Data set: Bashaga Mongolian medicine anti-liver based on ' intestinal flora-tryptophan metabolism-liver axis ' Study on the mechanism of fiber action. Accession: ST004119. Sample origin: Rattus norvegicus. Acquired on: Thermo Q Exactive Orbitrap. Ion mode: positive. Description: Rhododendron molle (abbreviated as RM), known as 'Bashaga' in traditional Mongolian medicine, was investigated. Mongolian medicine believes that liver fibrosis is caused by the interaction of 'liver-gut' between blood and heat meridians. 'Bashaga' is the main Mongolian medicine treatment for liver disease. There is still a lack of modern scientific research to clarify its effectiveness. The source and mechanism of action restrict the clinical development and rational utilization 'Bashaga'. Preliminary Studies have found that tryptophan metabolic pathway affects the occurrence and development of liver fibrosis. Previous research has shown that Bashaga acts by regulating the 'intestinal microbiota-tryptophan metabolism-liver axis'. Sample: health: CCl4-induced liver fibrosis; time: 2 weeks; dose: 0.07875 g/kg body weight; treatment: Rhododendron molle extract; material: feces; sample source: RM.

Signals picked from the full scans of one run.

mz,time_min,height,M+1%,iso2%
233.1497,3.00,1.6e6,-,-
118.0655,3.00,1.6e6,-,-
149.0599,3.00,1.2e6,-,-
184.0971,3.00,8.9e5,-,-
148.1122,3.00,8.8e5,-,-
199.1443,3.00,6.5e5,-,-
220.1086,3.00,5.9e5,-,-
267.1705,3.00,5.9e5,-,-
301.1760,3.00,5.6e5,-,-
195.0655,3.00,5.5e5,-,-
309.1447,3.00,5.2e5,-,-
348.1556,3.00,4.8e5,-,-
134.6048,3.00,4.7e5,-,-
236.1281,3.00,4.2e5,-,-
324.1557,3.00,2.7e5,-,-
113.9600,3.00,2.7e5,-,-
129.0549,3.00,2.1e5,-,-
202.1077,3.04,1.3e6,-,-
189.1236,3.04,8.7e5,-,-
314.2075,3.04,6.8e5,-,-
233.1287,3.04,6.5e5,-,-
296.1606,3.04,5.9e5,-,-
218.0927,3.04,5.6e5,-,-
280.1546,3.04,4.7e5,-,-
111.9688,3.08,2.1e6,-,-
255.1341,3.08,2.0e6,-,-
257.1861,3.08,1.1e6,-,-
339.1918,3.08,8.8e5,-,-
114.9646,3.08,7.9e5,-,-
250.2014,3.08,6.6e5,-,-
181.0862,3.08,6.4e5,-,-
304.1871,3.08,6.0e5,-,-
140.0708,3.08,5.8e5,-,-
130.0654,3.08,5.6e5,-,-
254.1025,3.08,5.0e5,-,-
255.1705,3.08,4.7e5,-,-
183.0768,3.08,4.3e5,-,-
305.1498,3.08,3.8e5,-,-
295.2017,3.08,3.7e5,-,-
291.1342,3.08,3.6e5,-,-
274.1764,3.08,3.4e5,-,-
118.0867,3.08,3.4e5,-,-
247.9435,3.08,3.3e5,-,-
298.1651,3.08,3.1e5,-,-
348.1919,3.08,2.8e5,-,-
194.9755,3.08,2.5e5,-,-
166.9834,3.08,2.1e5,-,-
305.1710,3.11,2.4e6,-,-
143.0398,3.11,2.2e6,-,-
152.9951,3.11,2.2e6,-,-
303.0065,3.11,2.0e6,-,-
199.9756,3.11,1.9e6,-,-
190.0502,3.11,1.7e6,-,-
206.0451,3.11,1.7e6,-,-
171.9932,3.11,1.6e6,-,-
146.1178,3.11,1.6e6,-,-
172.9566,3.11,1.5e6,-,-
180.9900,3.11,1.5e6,-,-
195.9938,3.11,1.1e6,-,-
116.0710,3.11,9.4e5,-,-
138.9955,3.11,8.4e5,-,-
281.1862,3.11,8.3e5,-,-
178.9909,3.11,8.0e5,-,-
324.2173,3.11,7.6e5,-,-
346.1149,3.11,6.8e5,-,-
199.9881,3.11,6.7e5,-,-
154.9671,3.11,6.5e5,-,-
216.1233,3.11,6.3e5,-,-
327.1918,3.11,6.1e5,-,-
100.5106,3.11,6.1e5,-,-
109.5221,3.11,6.0e5,-,-
316.1548,3.11,5.7e5,-,-
207.0768,3.11,5.6e5,-,-
151.0355,3.11,5.6e5,-,-
112.9673,3.11,5.5e5,-,-
235.1443,3.11,5.4e5,-,-
111.5224,3.11,5.0e5,-,-
222.1491,3.11,4.9e5,-,-
138.4802,3.11,4.9e5,-,-
264.1596,3.11,4.8e5,-,-
313.1396,3.11,4.8e5,-,-
286.1764,3.11,4.7e5,-,-
113.0172,3.11,4.3e5,-,-
184.0032,3.11,4.3e5,-,-
174.9537,3.11,4.2e5,-,-
158.9863,3.11,4.2e5,-,-
186.9813,3.11,3.9e5,-,-
181.9885,3.11,3.8e5,-,-
156.1022,3.11,3.8e5,-,-
167.9988,3.11,3.8e5,-,-
252.1597,3.11,3.7e5,-,-
241.1052,3.11,3.2e5,-,-
201.9760,3.11,3.1e5,-,-
282.1703,3.11,2.9e5,-,-
294.1705,3.11,2.3e5,-,-
282.9106,3.11,2.2e5,-,-
171.0348,3.11,2.2e5,-,-
124.9566,3.11,1.9e5,-,-
205.0975,3.15,2.2e6,-,-
230.0484,3.15,1.2e6,-,-
